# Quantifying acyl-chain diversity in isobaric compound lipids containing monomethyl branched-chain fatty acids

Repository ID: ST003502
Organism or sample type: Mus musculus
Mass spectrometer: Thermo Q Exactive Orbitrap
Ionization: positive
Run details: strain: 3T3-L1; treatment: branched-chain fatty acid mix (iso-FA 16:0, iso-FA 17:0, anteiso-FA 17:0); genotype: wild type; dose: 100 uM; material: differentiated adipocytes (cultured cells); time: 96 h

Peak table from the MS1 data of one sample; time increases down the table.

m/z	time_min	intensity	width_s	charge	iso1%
925.722	24.37	1.4e6	5	1	56
888.716	24.37	9.7e5	9	-	-
853.664	24.38	3.2e6	8	1	75
899.705	24.38	2.4e6	8	1	76
1652.400	24.38	1.7e6	4	1	99
880.713	24.38	1.6e6	5	1	55
769.710	24.38	7.9e5	3	-	-
815.709	24.40	1.6e6	6	-	-
208.183	24.40	8.0e5	8	-	-
208.434	24.41	4.9e5	7	-	-
1626.381	24.43	2.8e6	9	1	131
864.694	24.43	8.5e5	6	-	-
1600.366	24.44	3.6e6	10	1	109
789.698	24.44	2.4e6	6	-	-
791.699	24.44	1.4e6	14	-	-
237.221	24.44	4.0e5	10	-	-
828.653	24.45	2.6e6	12	-	-
201.679	24.45	1.4e6	9	-	-
1596.415	24.45	9.4e5	8	-	-
201.930	24.45	6.8e5	10	-	-
763.675	24.47	6.9e5	8	-	-
206.048	24.47	3.8e5	7	-	-
1574.349	24.48	2.2e6	9	1	98
508.444	24.48	1.1e6	11	-	-
563.502	24.50	2.0e6	19	-	-
1548.333	24.51	9.8e5	5	1	122
481.424	24.51	6.2e5	17	-	-
261.148	24.51	5.5e5	19	-	-
507.440	24.52	3.4e6	10	-	-
778.691	24.52	3.1e6	8	-	-
790.691	24.52	2.6e6	8	-	-
663.452	24.52	1.7e6	10	-	-
801.639	24.52	1.3e6	11	1	42
765.679	24.52	1.3e6	6	-	-
863.709	24.54	3.3e6	9	1	60
824.771	24.54	2.4e6	6	1	64
537.488	24.54	1.9e6	7	1	42
928.830	24.54	1.8e6	8	1	70
824.683	24.54	1.4e6	4	-	-
805.711	24.54	1.3e6	11	-	-
915.817	24.54	1.1e6	7	-	-
839.783	24.54	1.0e6	5	-	-
900.798	24.54	9.4e5	10	1	72
759.646	24.54	9.0e5	3	-	-
573.487	24.54	7.8e5	8	-	-
816.707	24.54	7.8e5	4	-	-
407.256	24.54	7.4e5	179	-	-
815.708	24.54	6.6e5	5	-	-
856.739	24.55	3.5e6	6	-	-
787.666	24.55	1.3e6	9	-	-
519.440	24.55	6.5e5	6	-	-
811.756	24.55	6.0e5	4	-	-
760.583	24.57	2.4e6	5	-	-
746.570	24.57	1.6e6	7	-	-
911.781	24.57	9.0e5	13	-	-
942.847	24.57	7.9e5	10	1	64
764.573	24.57	7.1e5	6	-	-
750.556	24.57	5.7e5	4	-	-
448.350	24.57	5.1e5	11	-	-
493.424	24.57	4.3e5	6	-	-
436.341	24.58	2.0e6	13	1	30
450.357	24.58	1.1e6	14	-	-
1588.369	24.58	1.1e6	3	1	82
413.266	24.58	6.9e5	4	-	-
899.777	24.60	2.6e6	11	-	-
913.726	24.60	1.4e6	5	1	48
1614.382	24.60	1.0e6	4	1	118
887.709	24.60	9.5e5	8	1	63
1640.396	24.60	6.0e5	5	1	127
433.330	24.60	3.5e5	8	-	-
927.742	24.61	1.2e6	3	-	-
903.728	24.61	1.1e6	9	-	-
1631.405	24.61	7.7e5	6	-	-
952.831	24.61	5.2e5	5	-	-
966.847	24.62	7.0e5	9	1	75
237.221	24.62	3.1e5	6	-	-
926.813	24.64	8.0e5	11	-	-
371.100	24.64	5.9e5	11	-	-
875.710	24.65	3.2e6	7	1	58
880.823	24.65	1.4e6	7	-	-
815.653	24.65	1.2e6	5	-	-
820.612	24.65	1.1e6	4	-	-
954.849	24.65	8.4e5	6	-	-
1605.386	24.65	5.2e5	3	-	-
980.863	24.65	5.0e5	8	-	-
678.477	24.65	4.9e5	7	-	-
901.723	24.67	3.5e6	8	1	52
794.800	24.67	2.3e6	7	-	-
1603.387	24.67	2.1e6	6	-	-
564.506	24.67	8.9e5	14	-	-
810.748	24.67	8.8e5	7	-	-
773.663	24.67	5.6e5	3	-	-
940.831	24.68	1.1e6	13	1	68
853.798	24.68	7.2e5	13	-	-
838.782	24.69	2.4e6	5	1	41
934.783	24.69	1.7e6	7	1	87
590.426	24.69	3.4e5	9	-	-
867.682	24.72	2.6e6	7	1	73
1680.425	24.72	1.7e6	5	1	134
847.824	24.74	2.7e6	5	-	-
1654.415	24.74	2.7e6	8	1	128
829.727	24.74	2.0e6	8	1	65
211.687	24.74	1.2e6	8	-	-
211.938	24.74	7.9e5	6	-	-
561.487	24.76	3.7e6	9	1	50
842.668	24.76	2.7e6	10	-	-
1649.457	24.76	1.9e6	4	-	-
805.715	24.76	1.8e6	8	-	-
1623.443	24.78	3.0e6	8	1	103
820.611	24.78	2.9e6	8	-	-
311.258	24.78	1.3e6	10	-	-
205.434	24.78	1.2e6	10	-	-
205.183	24.79	2.4e6	10	2	23
828.705	24.79	1.3e6	13	-	-
803.713	24.81	3.5e6	9	-	-
804.716	24.81	3.5e6	8	-	-
1631.403	24.81	1.2e6	6	-	-
237.221	24.81	8.2e5	9	-	-
205.311	24.81	6.8e5	6	-	-
794.661	24.82	3.5e6	6	-	-
1597.425	24.82	1.6e6	8	1	136
313.273	24.85	1.0e6	8	-	-
1602.384	24.86	2.5e6	13	1	131
815.653	24.86	1.6e6	8	-	-
509.456	24.86	1.3e6	7	-	-
578.523	24.88	8.0e5	6	-	-
1576.368	24.89	1.6e6	5	1	78
825.771	24.89	1.4e6	5	-	-
573.487	24.89	1.3e6	7	-	-
773.665	24.89	1.2e6	5	-	-
863.708	24.89	9.6e5	3	-	-
407.256	24.89	5.4e5	8	-	-
877.728	24.90	3.7e6	8	1	58
551.502	24.90	2.7e6	6	1	46
928.833	24.90	1.1e6	13	1	65
943.849	24.90	1.0e6	6	-	-
1616.399	24.92	1.3e6	6	1	131
868.684	24.92	7.2e5	4	-	-
1642.414	24.93	1.5e6	3	1	122
901.724	24.93	8.6e5	8	1	88
1669.428	24.93	8.0e5	4	-	-
855.683	24.96	3.3e6	19	-	-
1656.428	24.96	3.0e6	15	-	-
834.861	24.96	2.9e6	6	1	58
921.858	24.97	9.2e5	4	-	-
1632.421	24.99	2.2e6	8	-	-
936.801	24.99	1.2e6	8	1	73
857.685	24.99	9.9e5	13	-	-
913.793	25.00	8.6e5	11	-	-
808.637	25.02	2.2e6	4	-	-
949.804	25.02	1.5e6	5	-	-
808.863	25.02	9.6e5	4	-	-
591.532	25.02	7.1e5	5	-	-
202.434	25.02	4.5e5	3	-	-
889.724	25.03	1.5e6	14	-	-
948.801	25.03	1.5e6	8	-	-
787.677	25.03	1.2e6	7	-	-
816.706	25.03	6.1e5	4	-	-
867.816	25.04	1.2e6	10	-	-
464.373	25.06	2.4e6	16	-	-
663.454	25.06	1.2e6	3	-	-
450.357	25.06	7.9e5	15	-	-
854.807	25.06	6.4e5	5	-	-
493.407	25.06	5.4e5	12	-	-
1682.446	25.07	1.6e6	6	1	95
843.741	25.07	9.7e5	6	-	-
215.191	25.07	6.4e5	5	-	-
856.685	25.10	1.9e6	9	-	-
835.824	25.11	3.1e6	4	-	-
208.687	25.11	1.5e6	16	-	-
1651.473	25.11	1.4e6	4	1	100
817.728	25.13	2.3e6	10	-	-
683.600	25.13	1.1e6	8	-	-
804.742	25.13	9.2e5	11	-	-
208.938	25.13	8.8e5	9	-	-
867.764	25.14	1.5e6	4	-	-
700.625	25.14	1.2e6	12	-	-
1630.416	25.17	3.4e6	8	1	102
829.666	25.17	2.8e6	8	1	63
1625.457	25.17	2.2e6	6	1	98
791.713	25.17	2.0e6	7	-	-
839.775	25.17	1.9e6	15	-	-
202.183	25.17	1.4e6	8	-	-
904.743	25.17	1.0e6	15	-	-
202.434	25.17	8.4e5	8	-	-
1604.399	25.18	3.1e6	7	1	113
1599.444	25.18	2.8e6	4	1	126
525.478	25.18	6.8e5	5	-	-
1578.381	25.20	1.1e6	4	1	80
877.727	25.23	1.9e6	8	1	44
778.729	25.23	1.3e6	11	1	50
1618.411	25.23	1.3e6	7	-	-
956.864	25.23	8.3e5	13	-	-
407.255	25.23	6.7e5	25	-	-
437.346	25.23	4.8e5	5	-	-
452.321	25.23	3.9e5	7	-	-
839.789	25.24	3.2e6	5	1	24
787.677	25.24	2.5e6	7	1	76
891.739	25.24	9.8e5	16	1	74
450.357	25.24	8.6e5	12	-	-
507.477	25.24	6.5e5	8	-	-
1593.396	25.24	4.7e5	4	-	-
936.802	25.26	3.0e6	6	1	60
492.404	25.26	2.2e6	9	-	-
464.373	25.27	2.7e6	13	1	29
1644.428	25.27	1.8e6	7	1	89
436.341	25.27	1.4e6	12	-	-
752.712	25.27	7.1e5	5	-	-
928.831	25.27	6.7e5	12	-	-
448.349	25.27	5.8e5	3	-	-
481.462	25.27	4.4e5	4	-	-
869.698	25.28	2.5e6	6	-	-
950.815	25.28	1.7e6	6	1	51
1619.417	25.28	1.1e6	8	1	72
929.755	25.28	9.0e5	9	-	-
871.704	25.28	8.9e5	3	-	-
915.740	25.28	8.8e5	5	-	-
881.778	25.30	8.1e5	3	-	-
1687.469	25.30	5.6e5	8	-	-
760.585	25.31	2.6e6	3	-	-
856.734	25.31	1.4e6	5	-	-
447.346	25.33	1.1e6	36	-	-
830.719	25.33	1.0e6	8	-	-
261.148	25.33	3.9e5	13	-	-
1632.430	25.34	3.6e6	6	1	95
1658.446	25.34	3.0e6	17	-	-
903.741	25.34	1.2e6	19	-	-
419.315	25.34	9.7e5	6	-	-
844.687	25.35	1.9e6	6	1	39
908.854	25.37	3.6e6	7	1	32
822.858	25.37	3.3e6	8	1	55
822.627	25.37	1.4e6	4	-	-
822.880	25.37	1.4e6	5	-	-
878.728	25.37	6.3e5	3	-	-
801.695	25.38	1.5e6	6	1	69
868.776	25.40	1.4e6	7	-	-
895.714	25.41	1.3e6	4	1	62
1710.474	25.41	1.3e6	9	1	145
857.759	25.41	1.0e6	4	-	-
915.813	25.41	8.8e5	10	-	-
218.695	25.41	6.4e5	5	-	-
589.518	25.42	1.6e6	7	-	-
1684.461	25.45	2.8e6	6	1	110
1679.503	25.45	2.1e6	4	1	106
829.797	25.45	1.8e6	6	1	79
869.698	25.47	3.6e6	7	1	58
831.742	25.47	2.6e6	9	-	-
880.775	25.47	2.3e6	5	1	86
212.191	25.47	1.7e6	9	-	-
819.727	25.48	3.3e6	5	-	-
832.743	25.48	2.8e6	6	1	81
212.442	25.48	9.3e5	9	-	-
1653.490	25.51	3.2e6	7	1	117
805.728	25.52	2.6e6	8	-	-
205.687	25.52	2.2e6	9	-	-
938.815	25.52	1.7e6	16	1	93
205.938	25.52	1.0e6	8	-	-
313.273	25.54	1.3e6	15	-	-
237.221	25.54	6.8e5	8	-	-
843.684	25.55	3.4e6	10	1	48
792.743	25.57	2.1e6	8	1	51
521.456	25.57	1.2e6	11	-	-
1641.488	25.57	1.1e6	10	-	-
1601.458	25.58	2.0e6	4	1	144
521.492	25.58	1.6e6	10	-	-
548.475	25.58	1.0e6	8	-	-
495.477	25.60	6.3e5	6	-	-
1606.414	25.61	2.2e6	3	1	80
1646.442	25.61	1.2e6	11	-	-
817.668	25.61	9.0e5	7	-	-
1672.460	25.62	1.7e6	7	1	119
899.788	25.62	1.1e6	8	-	-
804.743	25.64	2.9e6	8	1	57
547.472	25.64	1.8e6	14	-	-
452.321	25.64	5.2e5	16	-	-
1647.447	25.65	1.5e6	10	-	-
766.727	25.65	6.5e5	9	-	-
215.946	25.65	5.2e5	7	-	-
792.706	25.66	3.6e6	9	-	-
863.700	25.66	3.1e6	5	-	-
832.739	25.66	2.7e6	10	1	58
870.748	25.66	1.3e6	6	-	-
778.728	25.66	9.5e5	7	-	-
845.756	25.66	8.6e5	8	-	-
215.695	25.66	8.3e5	7	-	-
894.791	25.68	1.1e6	3	-	-
1681.520	25.69	1.3e6	7	1	114
1655.505	25.71	3.2e6	6	1	100
836.876	25.71	2.9e6	4	1	52
209.442	25.71	8.2e5	9	-	-
844.734	25.72	1.2e6	8	-	-
678.479	25.72	4.2e5	10	-	-
1662.469	25.74	2.6e6	16	-	-
209.191	25.74	1.3e6	9	-	-
837.705	25.75	3.1e6	9	-	-
857.699	25.75	3.0e6	7	1	72
1630.492	25.75	1.9e6	5	-	-
1634.445	25.75	1.7e6	7	1	108
837.903	25.75	7.7e5	8	-	-
882.790	25.76	3.4e6	7	1	70
972.895	25.76	1.6e6	8	1	62
917.834	25.76	1.4e6	10	-	-
811.678	25.76	1.2e6	4	-	-
952.830	25.76	7.1e5	11	-	-
202.687	25.76	3.8e5	4	-	-
958.879	25.78	3.4e6	8	1	66
930.848	25.78	1.6e6	8	1	47
831.684	25.78	9.4e5	4	-	-
1686.476	25.79	2.7e6	14	1	116
856.775	25.79	1.2e6	6	1	57
1708.540	25.79	7.4e5	4	-	-
261.148	25.79	4.7e5	28	-	-
549.522	25.79	4.2e5	4	-	-
603.534	25.81	1.9e6	8	1	44
817.718	25.81	6.0e5	5	-	-
862.854	25.82	3.3e6	5	1	59
883.714	25.82	2.7e6	7	1	51
1712.491	25.82	2.0e6	5	1	95
950.817	25.82	5.9e5	8	-	-
832.775	25.83	2.2e6	8	1	69
561.523	25.83	1.9e6	8	1	45
509.492	25.83	7.1e5	5	-	-
924.799	25.85	1.4e6	7	1	70
894.792	25.85	1.2e6	5	1	61
819.743	25.86	1.4e6	9	-	-
868.776	25.88	1.8e6	7	1	82
1669.518	25.88	8.3e5	10	1	106
836.877	25.89	3.0e6	6	-	-
533.492	25.89	8.8e5	8	-	-
536.475	25.91	6.0e5	13	-	-
567.525	25.91	5.7e5	6	-	-
905.756	25.92	1.1e6	8	-	-
579.535	25.93	3.1e6	8	1	33
1634.444	25.93	2.6e6	6	1	111
1674.475	25.93	1.9e6	11	1	105
548.475	25.93	4.3e5	8	-	-
202.938	25.93	3.4e5	6	-	-
1629.490	25.95	1.6e6	6	1	100
789.733	25.95	1.1e6	7	-	-
1648.460	25.96	1.8e6	9	1	108
1608.428	25.96	1.5e6	5	1	121
1603.473	25.96	1.1e6	3	1	100
1643.506	25.96	1.0e6	8	1	126
507.477	25.96	9.9e5	14	-	-
1622.443	25.96	8.7e5	5	1	94
561.487	25.96	8.7e5	13	-	-
202.687	25.96	6.0e5	8	-	-
524.475	25.96	4.1e5	9	-	-
509.492	25.98	2.6e6	9	-	-
818.759	25.98	1.7e6	8	1	55
831.684	25.98	1.6e6	6	1	49
909.811	25.98	5.6e5	5	-	-
448.350	25.98	4.9e5	18	-	-
792.707	25.99	3.4e6	4	-	-
860.770	25.99	3.3e6	7	1	46
832.737	25.99	2.5e6	6	-	-
663.452	25.99	1.9e6	4	-	-
760.584	25.99	1.8e6	4	-	-
879.740	25.99	7.7e5	6	-	-
790.735	25.99	7.1e5	7	-	-
764.573	25.99	6.5e5	6	-	-
825.692	25.99	6.4e5	6	-	-
565.566	25.99	5.9e5	8	-	-
563.537	25.99	4.8e5	8	-	-
883.760	26.00	2.1e6	7	-	-
870.790	26.00	1.2e6	6	-	-
763.716	26.00	8.9e5	7	-	-
521.456	26.00	8.6e5	9	-	-
1700.490	26.00	7.3e5	10	1	141
940.831	26.02	1.5e6	8	1	63
510.495	26.02	1.2e6	7	-	-
804.708	26.02	5.6e5	4	-	-
779.695	26.02	4.9e5	5	-	-
495.476	26.02	3.5e5	5	-	-
535.472	26.03	1.4e6	13	-	-
452.321	26.03	4.2e5	9	-	-
481.461	26.05	4.7e5	8	-	-
750.557	26.05	4.6e5	6	-	-
850.853	26.06	2.8e6	9	1	45
792.743	26.06	1.9e6	8	1	60
952.831	26.06	1.2e6	7	1	43
938.815	26.06	6.6e5	9	-	-
851.873	26.08	3.5e6	6	-	-
927.819	26.08	3.1e6	9	-	-
851.702	26.08	3.1e6	7	-	-
850.896	26.08	3.0e6	5	1	52
871.714	26.08	2.9e6	7	1	59
537.522	26.08	1.0e6	7	-	-
754.727	26.08	7.0e5	6	-	-
407.256	26.08	6.7e5	41	-	-
534.451	26.08	3.5e5	4	-	-
850.718	26.09	3.2e6	8	1	71
882.791	26.09	2.1e6	4	1	81
480.395	26.09	3.9e5	9	-	-
451.361	26.09	3.2e5	13	-	-
930.845	26.10	2.4e6	9	1	57
986.910	26.10	2.3e6	7	1	54
944.863	26.10	1.5e6	10	1	62
896.806	26.10	1.5e6	9	-	-
1659.524	26.10	7.3e5	8	-	-
